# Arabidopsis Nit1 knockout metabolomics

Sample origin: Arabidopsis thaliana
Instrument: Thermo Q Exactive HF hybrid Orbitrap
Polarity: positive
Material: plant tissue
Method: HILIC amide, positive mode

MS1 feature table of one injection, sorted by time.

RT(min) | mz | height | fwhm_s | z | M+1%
3.89 | 88.0758 | 3.4e6 | 2 | - | -
3.90 | 118.0653 | 1.9e6 | 4 | - | -
3.92 | 118.0652 | 2.0e6 | 3 | - | -
3.94 | 88.0758 | 3.5e6 | 2 | - | -
3.94 | 257.1499 | 1.2e6 | 11 | 1 | 15
3.98 | 88.0758 | 3.7e6 | 7 | - | -
3.99 | 197.1731 | 2.2e6 | 187 | - | -
3.99 | 427.1372 | 2.1e6 | 13 | - | -
4.00 | 146.0635 | 6.2e6 | 2 | - | -
4.02 | 162.0552 | 8.4e6 | 10 | 1 | 9
4.02 | 131.0493 | 8.3e6 | 5 | - | -
4.02 | 381.0952 | 8.0e6 | 7 | 1 | 16
4.02 | 188.1284 | 3.5e6 | 51 | - | -
4.02 | 365.1212 | 2.9e6 | 8 | 1 | 16
4.02 | 118.0653 | 2.7e6 | 4 | - | -
4.02 | 103.0544 | 2.6e6 | 2 | - | -
4.02 | 323.1640 | 2.4e6 | 10 | - | -
4.02 | 84.0445 | 1.9e6 | 8 | - | -
4.02 | 61.0400 | 1.6e6 | 23 | - | -
4.02 | 192.0657 | 1.2e6 | 13 | - | -
4.02 | 362.0641 | 1.2e6 | 9 | 1 | 21
4.02 | 113.0598 | 1.1e6 | 16 | - | -
4.07 | 118.0653 | 2.4e6 | 3 | - | -
4.07 | 148.0606 | 1.8e6 | 8 | 1 | 9
4.09 | 131.0493 | 5.1e6 | 3 | - | -
4.09 | 199.1888 | 1.4e6 | 111 | - | -
4.09 | 170.1178 | 5.9e6 | 53 | - | -
4.10 | 146.0636 | 6.5e6 | 7 | - | -
4.16 | 314.1813 | 3.0e6 | 14 | 1 | 13
4.16 | 401.1214 | 1.8e6 | 15 | 1 | 17
4.16 | 385.1475 | 1.3e6 | 14 | - | -
4.16 | 130.1592 | 1.9e6 | 26 | - | -
4.16 | 92.0370 | 1.0e6 | 4 | - | -
4.19 | 189.1276 | 3.7e6 | 7 | 1 | 13
4.19 | 131.0493 | 3.7e6 | 5 | - | -
4.19 | 289.0558 | 2.5e6 | 12 | 1 | 13
4.19 | 306.1188 | 1.3e6 | 13 | - | -
4.23 | 163.0755 | 7.8e6 | 8 | - | -
4.23 | 144.9823 | 5.2e6 | 34 | - | -
4.23 | 280.1394 | 1.1e6 | 9 | 1 | 18
4.25 | 380.1921 | 6.0e6 | 14 | 1 | 18
4.25 | 111.0554 | 1.1e6 | 39 | - | -
4.26 | 146.9805 | 2.6e6 | 57 | - | -
4.26 | 503.3221 | 2.3e6 | 8 | 1 | 30
4.26 | 379.0964 | 1.5e6 | 6 | - | -
4.26 | 418.2076 | 1.1e6 | 8 | 1 | 22
4.26 | 131.0493 | 5.3e6 | 5 | - | -
4.26 | 151.0755 | 1.4e6 | 8 | - | -
4.27 | 236.1132 | 1.8e6 | 6 | 1 | 8
4.28 | 118.0653 | 2.1e6 | 4 | - | -
4.28 | 225.1124 | 1.7e6 | 6 | 1 | 12
4.28 | 243.1230 | 1.6e6 | 4 | 1 | 12
4.28 | 261.1337 | 1.1e6 | 4 | 1 | 13
4.30 | 103.0546 | 2.4e6 | 4 | 1 | 12
4.31 | 131.0493 | 8.3e6 | 5 | 1 | 10
4.31 | 758.5697 | 1.4e6 | 6 | - | -
4.31 | 780.5545 | 1.4e6 | 5 | 1 | 57
4.31 | 319.1293 | 1.2e6 | 8 | - | -
4.34 | 289.0922 | 6.5e6 | 10 | 1 | 15
4.34 | 161.0599 | 5.3e6 | 8 | - | -
4.34 | 268.1395 | 5.2e6 | 8 | 1 | 10
4.34 | 211.0968 | 4.1e6 | 7 | 1 | 13
4.34 | 103.0544 | 2.8e6 | 5 | - | -
4.34 | 180.0869 | 2.7e6 | 8 | 1 | 6
4.34 | 127.0391 | 2.2e6 | 23 | - | -
4.34 | 118.0653 | 2.2e6 | 8 | - | -
4.34 | 291.1741 | 2.2e6 | 8 | 1 | 15
4.34 | 756.5546 | 2.1e6 | 3 | 1 | 43
4.34 | 133.0649 | 2.0e6 | 8 | 1 | 12
4.34 | 316.0668 | 1.9e6 | 19 | - | -
4.34 | 284.1132 | 1.3e6 | 10 | 1 | 15
4.34 | 778.5392 | 1.2e6 | 3 | 1 | 44
4.34 | 302.1239 | 1.1e6 | 10 | - | -
4.35 | 88.0758 | 3.5e6 | 13 | - | -
4.36 | 369.1913 | 1.7e6 | 6 | 1 | 21
4.36 | 540.2448 | 4.7e6 | 9 | - | -
4.36 | 395.1318 | 3.6e6 | 13 | - | -
4.36 | 321.1450 | 3.3e6 | 6 | 1 | 19
4.36 | 291.2362 | 2.4e6 | 10 | - | -
4.36 | 409.1840 | 2.3e6 | 5 | 1 | 20
4.36 | 219.1018 | 1.9e6 | 10 | - | -
4.36 | 318.1552 | 1.7e6 | 10 | 1 | 18
4.36 | 182.0815 | 1.2e6 | 7 | - | -
4.39 | 146.0636 | 5.9e6 | 2 | - | -
4.39 | 541.2482 | 1.4e6 | 8 | - | -
4.41 | 359.1009 | 1.1e6 | 6 | - | -
4.41 | 289.0688 | 1.1e6 | 7 | - | -
4.41 | 204.1420 | 1.1e6 | 14 | - | -
4.42 | 227.0917 | 1.2e6 | 9 | - | -
4.45 | 88.0758 | 3.6e6 | 7 | - | -
4.45 | 118.0653 | 2.0e6 | 3 | - | -
4.45 | 137.0590 | 1.2e6 | 7 | - | -
4.46 | 61.0399 | 1.4e6 | 47 | - | -
4.46 | 442.1478 | 1.4e6 | 4 | 1 | 22
4.47 | 146.0636 | 6.0e6 | 7 | - | -
4.47 | 257.1135 | 1.2e6 | 8 | 1 | 12
4.48 | 538.2291 | 2.8e6 | 6 | 1 | 27
4.48 | 492.1507 | 2.2e6 | 7 | 1 | 27
4.48 | 286.1289 | 1.0e6 | 10 | 1 | 14
4.51 | 144.0657 | 7.2e6 | 5 | 1 | 7
4.51 | 126.0551 | 3.1e6 | 5 | 1 | 6
4.51 | 118.0653 | 1.9e6 | 4 | - | -
4.52 | 163.1330 | 2.5e6 | 185 | - | -
4.52 | 111.0554 | 1.2e6 | 25 | - | -
4.53 | 282.0976 | 1.4e6 | 7 | 1 | 17
4.55 | 146.0635 | 6.2e6 | 28 | - | -
4.55 | 130.1592 | 3.3e6 | 38 | - | -
4.55 | 289.1262 | 2.5e6 | 10 | 1 | 10
4.55 | 317.0637 | 2.4e6 | 5 | 1 | 12
4.55 | 305.1001 | 2.0e6 | 10 | - | -
4.55 | 92.0370 | 1.2e6 | 4 | - | -
4.57 | 166.0726 | 1.9e6 | 7 | 1 | 7
4.57 | 343.1757 | 1.1e6 | 6 | 1 | 17
4.58 | 279.1079 | 1.7e6 | 8 | 1 | 14
4.58 | 117.0548 | 1.4e6 | 5 | - | -
4.58 | 361.1974 | 1.2e6 | 9 | - | -
4.58 | 296.1344 | 6.8e6 | 8 | 1 | 13
4.59 | 87.0806 | 1.7e6 | 6 | - | -
4.60 | 124.0395 | 1.6e6 | 2 | - | -
4.60 | 221.1210 | 1.3e6 | 6 | 1 | 12
4.61 | 280.1395 | 1.5e6 | 9 | - | -
4.61 | 181.0531 | 1.5e6 | 6 | - | -
4.61 | 150.0776 | 1.2e6 | 8 | - | -
4.62 | 267.1442 | 8.4e6 | 7 | 1 | 11
4.62 | 284.1707 | 7.2e6 | 8 | 1 | 13
4.62 | 162.0551 | 3.7e6 | 6 | - | -
4.62 | 379.0963 | 2.0e6 | 4 | 1 | 24
4.63 | 144.9823 | 5.2e6 | 17 | - | -
4.63 | 318.1550 | 1.1e6 | 13 | 1 | 17
4.65 | 87.0806 | 2.5e6 | 4 | - | -
4.65 | 319.0794 | 1.3e6 | 6 | 1 | 10
4.66 | 404.1920 | 6.4e6 | 5 | 1 | 21
4.66 | 210.0612 | 3.2e6 | 3 | 1 | 7
4.66 | 145.0497 | 1.4e6 | 5 | - | -
4.66 | 219.1018 | 1.4e6 | 8 | 1 | 16
4.66 | 85.0285 | 1.2e6 | 5 | - | -
4.66 | 436.1229 | 1.2e6 | 11 | 1 | 14
4.66 | 180.0868 | 1.2e6 | 5 | - | -
4.66 | 320.1344 | 1.1e6 | 6 | - | -
4.67 | 254.1237 | 7.7e6 | 5 | 1 | 11
4.67 | 99.0442 | 3.1e6 | 2 | 1 | 5
4.67 | 503.3221 | 2.4e6 | 4 | 1 | 26
4.67 | 348.2022 | 2.2e6 | 13 | - | -
4.67 | 478.1239 | 2.1e6 | 7 | - | -
4.67 | 237.0972 | 1.1e6 | 7 | - | -
4.67 | 225.1124 | 1.1e6 | 5 | 1 | 19
4.67 | 278.1238 | 2.0e6 | 8 | 1 | 10
4.67 | 192.0657 | 1.0e6 | 6 | - | -
4.68 | 105.1105 | 4.9e6 | 6 | - | -
4.70 | 540.2447 | 2.9e6 | 8 | 1 | 31
4.70 | 218.1034 | 2.7e6 | 7 | 1 | 7
4.71 | 100.0759 | 7.2e6 | 4 | - | -
4.71 | 238.1098 | 3.5e6 | 7 | - | -
4.71 | 138.1279 | 3.4e6 | 7 | - | -
4.71 | 378.1764 | 2.1e6 | 10 | 1 | 20
4.71 | 377.1752 | 1.2e6 | 5 | - | -
4.71 | 92.0370 | 1.2e6 | 5 | - | -
4.71 | 465.2644 | 1.1e6 | 6 | 1 | 20
4.71 | 114.0664 | 1.1e6 | 6 | - | -
4.71 | 186.1491 | 1.0e6 | 9 | - | -
4.71 | 118.0821 | 5.1e6 | 5 | 1 | 7
4.72 | 100.0758 | 9.2e6 | 4 | - | -
4.72 | 88.0758 | 3.6e6 | 2 | - | -
4.72 | 99.0442 | 2.1e6 | 3 | - | -
4.72 | 116.0791 | 1.1e6 | 6 | - | -
4.72 | 464.2799 | 1.1e6 | 4 | 1 | 24
4.74 | 214.0850 | 1.5e6 | 4 | - | -
4.74 | 388.1606 | 1.0e6 | 6 | - | -
4.74 | 487.2120 | 1.9e6 | 4 | 1 | 25
4.75 | 399.2169 | 2.7e6 | 3 | - | -
4.75 | 117.0903 | 2.5e6 | 4 | - | -
4.75 | 306.1010 | 2.0e6 | 9 | - | -
4.75 | 308.1320 | 1.1e6 | 14 | 1 | 27
4.75 | 494.2541 | 1.0e6 | 4 | - | -
4.76 | 224.0920 | 3.4e6 | 7 | 1 | 11
4.76 | 142.0864 | 2.6e6 | 7 | 1 | 12
4.76 | 99.0442 | 2.3e6 | 3 | - | -
4.76 | 343.2960 | 1.7e6 | 4 | - | -
4.77 | 293.0991 | 2.3e6 | 5 | 1 | 16
4.77 | 538.2288 | 2.2e6 | 4 | 1 | 26
4.77 | 104.1256 | 1.4e6 | 2 | - | -
4.78 | 267.0978 | 4.5e6 | 4 | - | -
4.78 | 136.0619 | 3.2e6 | 5 | - | -
4.78 | 387.1419 | 1.6e6 | 3 | - | -
4.78 | 104.0874 | 1.6e6 | 3 | - | -
4.78 | 200.0919 | 1.3e6 | 5 | - | -
4.78 | 328.1969 | 1.1e6 | 7 | - | -
4.79 | 305.1210 | 5.3e6 | 6 | 1 | 13
4.79 | 321.0949 | 4.0e6 | 6 | 1 | 14
4.79 | 121.0860 | 3.1e6 | 8 | - | -
4.79 | 366.2126 | 2.2e6 | 11 | - | -
4.79 | 392.0745 | 1.1e6 | 4 | - | -
4.79 | 137.0459 | 1.0e6 | 5 | - | -
4.80 | 100.0758 | 9.0e6 | 7 | - | -
4.80 | 232.1199 | 1.3e6 | 17 | - | -
4.81 | 103.8158 | 1.9e6 | 2 | - | -
4.81 | 104.3993 | 1.9e6 | 2 | - | -
4.82 | 352.1605 | 2.3e6 | 8 | - | -
4.82 | 570.2188 | 2.0e6 | 7 | - | -
4.82 | 60.0810 | 1.4e6 | 9 | - | -
4.82 | 105.4162 | 1.7e6 | 3 | - | -
4.82 | 102.8221 | 1.7e6 | 2 | - | -
4.83 | 350.1450 | 2.5e6 | 11 | 1 | 29
4.83 | 146.9805 | 1.7e6 | 7 | - | -
4.84 | 113.1636 | 9.0e6 | 6 | - | -
4.84 | 171.0654 | 2.2e6 | 8 | - | -
4.84 | 103.8148 | 1.9e6 | 3 | - | -
4.85 | 204.1419 | 2.1e6 | 3 | - | -
4.85 | 102.8211 | 2.1e6 | 5 | - | -
4.85 | 105.4169 | 2.0e6 | 3 | - | -
4.85 | 355.1179 | 1.1e6 | 3 | 1 | 17
4.86 | 425.1212 | 6.2e6 | 5 | 1 | 29
4.86 | 373.1285 | 3.7e6 | 5 | 1 | 22
4.86 | 409.1474 | 2.9e6 | 5 | - | -
4.88 | 92.0369 | 1.2e6 | 5 | - | -
4.89 | 130.0500 | 5.0e6 | 14 | - | -
4.89 | 284.1707 | 5.0e6 | 7 | - | -
4.89 | 433.1134 | 4.3e6 | 4 | 1 | 16
4.89 | 114.0663 | 3.6e6 | 4 | - | -
4.89 | 267.1442 | 3.5e6 | 7 | - | -
4.89 | 354.1763 | 2.4e6 | 5 | 1 | 19
4.89 | 289.1261 | 2.2e6 | 4 | - | -
4.89 | 305.1000 | 2.1e6 | 3 | - | -
4.89 | 720.5540 | 2.0e6 | 7 | - | -
4.89 | 104.3997 | 2.0e6 | 6 | - | -
4.89 | 103.8157 | 1.7e6 | 4 | - | -
4.89 | 191.1433 | 1.2e6 | 10 | - | -
4.89 | 287.0554 | 1.0e6 | 2 | - | -
4.89 | 86.0966 | 1.7e6 | 5 | - | -
4.90 | 216.0857 | 4.8e6 | 27 | - | -
4.90 | 141.0005 | 1.9e6 | 31 | - | -
4.91 | 176.1105 | 2.6e6 | 5 | 1 | 7
4.92 | 102.1279 | 7.4e6 | 76 | 1 | 8
4.92 | 326.1238 | 5.8e6 | 5 | 1 | 15
4.92 | 207.0655 | 2.9e6 | 5 | - | -
4.92 | 231.1342 | 1.8e6 | 5 | - | -
4.92 | 600.2290 | 1.5e6 | 6 | 1 | 27
4.92 | 88.0758 | 3.6e6 | 14 | - | -
4.92 | 207.1053 | 3.3e6 | 4 | - | -
4.93 | 189.0946 | 2.2e6 | 5 | 1 | 7
4.93 | 192.0657 | 2.0e6 | 5 | - | -
4.93 | 156.1021 | 1.1e6 | 5 | - | -
4.94 | 141.0659 | 5.6e6 | 5 | 1 | 7
4.94 | 371.1453 | 3.2e6 | 5 | - | -
4.94 | 124.1122 | 2.7e6 | 4 | - | -
4.94 | 516.1805 | 2.3e6 | 4 | 1 | 29
4.94 | 204.0877 | 2.2e6 | 4 | - | -
4.94 | 464.1081 | 1.3e6 | 4 | - | -
4.94 | 526.1926 | 1.2e6 | 5 | 1 | 32
4.95 | 118.0653 | 2.5e6 | 55 | - | -
4.95 | 481.1348 | 1.9e6 | 4 | - | -
4.95 | 100.1122 | 1.8e6 | 3 | - | -
4.95 | 308.1325 | 1.2e6 | 4 | 1 | 12
4.96 | 130.0500 | 5.0e6 | 20 | - | -
4.96 | 153.1275 | 3.0e6 | 6 | - | -
4.96 | 275.0765 | 1.2e6 | 5 | - | -
4.96 | 190.1263 | 1.2e6 | 2 | - | -
4.96 | 175.1483 | 1.1e6 | 6 | - | -
4.96 | 343.1754 | 1.0e6 | 4 | - | -
4.97 | 314.1813 | 1.7e6 | 4 | - | -
4.98 | 104.3992 | 4.3e6 | 4 | - | -
4.99 | 92.0369 | 1.1e6 | 6 | - | -
5.00 | 102.8211 | 4.1e6 | 5 | - | -
5.00 | 105.4166 | 3.9e6 | 2 | - | -
5.00 | 138.1278 | 6.0e6 | 2 | - | -
5.00 | 218.1034 | 5.7e6 | 2 | - | -
5.00 | 103.8147 | 5.2e6 | 3 | - | -
5.00 | 104.4005 | 4.7e6 | 2 | - | -
5.00 | 177.0660 | 3.7e6 | 10 | 1 | 9
5.00 | 60.0810 | 2.7e6 | 6 | - | -
5.00 | 170.1000 | 1.3e6 | 3 | - | -
5.01 | 416.4329 | 5.1e6 | 5 | - | -
5.01 | 478.1243 | 4.3e6 | 3 | - | -
5.01 | 103.8159 | 4.3e6 | 4 | - | -
5.01 | 207.2070 | 4.0e6 | 4 | - | -
5.01 | 339.1188 | 1.3e6 | 3 | - | -
5.02 | 104.0884 | 8.4e6 | 4 | - | -
5.02 | 108.1321 | 1.3e6 | 4 | - | -
5.02 | 105.4172 | 3.9e6 | 3 | - | -
5.04 | 104.1134 | 8.3e6 | 3 | - | -
5.04 | 104.1264 | 8.2e6 | 3 | - | -
5.04 | 526.1922 | 1.9e6 | 4 | - | -
5.05 | 373.1285 | 3.5e6 | 3 | 1 | 18
5.05 | 88.0758 | 3.3e6 | 10 | - | -
5.05 | 104.1157 | 2.3e6 | 6 | - | -
5.05 | 105.1138 | 1.7e6 | 6 | - | -
5.05 | 111.0918 | 1.5e6 | 13 | - | -
5.06 | 474.2340 | 3.4e6 | 3 | - | -
5.06 | 377.1609 | 2.7e6 | 3 | - | -
5.06 | 399.2164 | 2.6e6 | 3 | 1 | 19
5.06 | 393.1347 | 2.3e6 | 3 | - | -
5.06 | 495.1630 | 1.1e6 | 2 | - | -
5.07 | 70.0653 | 4.3e6 | 2 | - | -
5.07 | 364.1717 | 3.7e6 | 3 | 1 | 14
5.07 | 104.1272 | 2.3e6 | 3 | - | -
5.07 | 600.2291 | 1.9e6 | 3 | 1 | 36
5.07 | 130.1592 | 1.5e6 | 13 | - | -
5.07 | 85.0762 | 1.2e6 | 3 | - | -
5.07 | 661.2432 | 1.2e6 | 2 | - | -
5.07 | 112.0758 | 8.0e6 | 3 | - | -
5.09 | 365.1922 | 7.7e6 | 7 | 1 | 17
5.09 | 579.1715 | 7.5e6 | 4 | 1 | 29
5.09 | 175.1153 | 6.8e6 | 3 | 1 | 9
5.09 | 130.0652 | 6.3e6 | 1 | - | -
5.09 | 144.9823 | 2.8e6 | 28 | - | -
5.09 | 400.2367 | 2.7e6 | 4 | 1 | 23
5.09 | 516.1802 | 2.7e6 | 4 | 1 | 37
5.09 | 433.1133 | 1.7e6 | 5 | - | -
5.09 | 492.1506 | 1.5e6 | 4 | - | -
5.09 | 142.0976 | 1.5e6 | 5 | - | -
5.09 | 154.0725 | 1.2e6 | 4 | - | -
5.09 | 92.0370 | 1.1e6 | 6 | - | -
5.09 | 83.0605 | 1.1e6 | 29 | - | -
5.11 | 116.0707 | 6.0e6 | 6 | 1 | 6
5.12 | 140.0707 | 5.6e6 | 6 | - | -
5.12 | 196.0463 | 5.2e6 | 4 | 1 | 7
5.12 | 176.1106 | 4.0e6 | 3 | 1 | 10
5.12 | 159.0784 | 1.1e6 | 6 | - | -
5.13 | 124.1122 | 2.0e6 | 2 | 1 | 14
5.15 | 70.0653 | 4.9e6 | 3 | - | -
5.15 | 117.0574 | 4.0e6 | 4 | 1 | 10
5.15 | 481.1349 | 2.8e6 | 2 | 1 | 19
5.15 | 204.0877 | 2.8e6 | 2 | - | -
5.15 | 88.0758 | 2.7e6 | 2 | - | -
5.15 | 454.1713 | 2.5e6 | 3 | 1 | 20
5.15 | 353.1713 | 2.3e6 | 4 | - | -
5.15 | 464.1082 | 1.6e6 | 3 | - | -
5.16 | 249.1158 | 3.9e6 | 4 | 1 | 13
5.17 | 293.1169 | 4.1e6 | 4 | 1 | 15
5.18 | 146.9805 | 1.4e6 | 27 | - | -
5.19 | 506.1663 | 3.0e6 | 3 | 1 | 26
5.19 | 153.1275 | 2.1e6 | 1 | - | -
5.19 | 326.1238 | 2.1e6 | 4 | 1 | 17
5.21 | 213.0365 | 8.1e6 | 4 | 1 | 5
5.21 | 272.1132 | 7.1e6 | 5 | 1 | 12
5.21 | 254.0848 | 4.9e6 | 3 | 1 | 14
5.21 | 162.0551 | 4.8e6 | 6 | - | -
5.21 | 457.2073 | 4.6e6 | 3 | 1 | 20
5.21 | 308.1342 | 4.6e6 | 6 | - | -
5.21 | 416.1376 | 4.6e6 | 2 | 1 | 20
5.21 | 191.1432 | 4.6e6 | 2 | 1 | 9
5.21 | 132.0479 | 3.2e6 | 3 | - | -
5.21 | 209.1539 | 2.6e6 | 3 | 1 | 12
5.21 | 208.0827 | 2.5e6 | 3 | 1 | 12
5.21 | 133.1013 | 2.3e6 | 2 | - | -
5.21 | 474.2339 | 2.2e6 | 2 | 1 | 27
5.21 | 420.2234 | 2.2e6 | 3 | 1 | 21
5.21 | 370.1357 | 2.1e6 | 3 | 1 | 18
5.21 | 520.3403 | 2.1e6 | 2 | 1 | 28
5.21 | 525.3642 | 1.6e6 | 4 | 1 | 26
5.21 | 137.0962 | 1.5e6 | 2 | - | -
5.22 | 252.0903 | 2.8e6 | 4 | 1 | 10
5.24 | 345.0950 | 2.2e6 | 4 | 1 | 10
5.24 | 289.0921 | 2.5e6 | 7 | 1 | 18
5.24 | 73.0649 | 2.3e6 | 7 | - | -
5.24 | 127.0391 | 2.1e6 | 7 | 1 | 9
5.24 | 145.0497 | 1.6e6 | 7 | - | -
5.24 | 85.0285 | 1.4e6 | 7 | - | -
5.25 | 147.0554 | 2.1e6 | 2 | - | -
5.25 | 166.0726 | 1.4e6 | 5 | - | -
5.25 | 518.3250 | 1.3e6 | 2 | - | -
5.25 | 233.1685 | 1.2e6 | 6 | - | -
5.26 | 177.0483 | 7.2e6 | 3 | 1 | 10
5.26 | 513.1330 | 6.6e6 | 3 | 1 | 22
5.26 | 319.1445 | 5.5e6 | 3 | 1 | 16
5.26 | 558.1912 | 5.5e6 | 3 | 1 | 30
5.26 | 368.2283 | 4.5e6 | 6 | 1 | 18
5.26 | 189.0482 | 3.1e6 | 3 | 1 | 8
5.26 | 381.1121 | 2.9e6 | 3 | 1 | 24
5.26 | 99.7785 | 2.7e6 | 3 | - | -
5.26 | 145.0524 | 2.4e6 | 3 | 1 | 5
5.26 | 132.0445 | 1.8e6 | 3 | - | -
5.26 | 99.7806 | 1.6e6 | 3 | - | -
5.26 | 219.0590 | 1.5e6 | 3 | - | -
5.26 | 144.0684 | 1.4e6 | 3 | - | -
5.26 | 162.0373 | 1.4e6 | 3 | - | -
5.26 | 207.1053 | 1.2e6 | 5 | - | -
5.26 | 155.0605 | 1.1e6 | 3 | - | -
5.26 | 317.0263 | 1.1e6 | 3 | - | -
5.26 | 207.0591 | 1.1e6 | 3 | - | -
5.26 | 129.0574 | 1.1e6 | 3 | - | -
5.27 | 96.0445 | 2.4e6 | 3 | - | -
5.28 | 448.1819 | 1.5e6 | 7 | 1 | 22
5.29 | 404.1950 | 1.3e6 | 6 | 1 | 26
5.29 | 383.2181 | 1.3e6 | 3 | 1 | 23
5.29 | 193.0897 | 1.2e6 | 5 | - | -
5.29 | 233.1322 | 1.0e6 | 5 | - | -
5.30 | 96.0445 | 5.2e6 | 3 | 1 | 6
5.30 | 324.1479 | 4.3e6 | 2 | 1 | 13
5.30 | 314.1812 | 1.2e6 | 12 | 1 | 17
5.30 | 225.1487 | 1.2e6 | 9 | - | -
5.30 | 252.1089 | 1.1e6 | 3 | - | -
5.30 | 428.1605 | 1.1e6 | 3 | - | -
5.30 | 421.1312 | 1.1e6 | 2 | - | -
5.31 | 100.0758 | 8.5e6 | 10 | - | -
5.31 | 102.1279 | 3.6e6 | 5 | - | -
5.31 | 170.1177 | 1.9e6 | 28 | 1 | 10
5.31 | 394.2079 | 1.1e6 | 4 | 1 | 18
5.32 | 370.1358 | 7.6e6 | 3 | 1 | 13
5.32 | 66.1156 | 1.9e6 | 4 | - | -
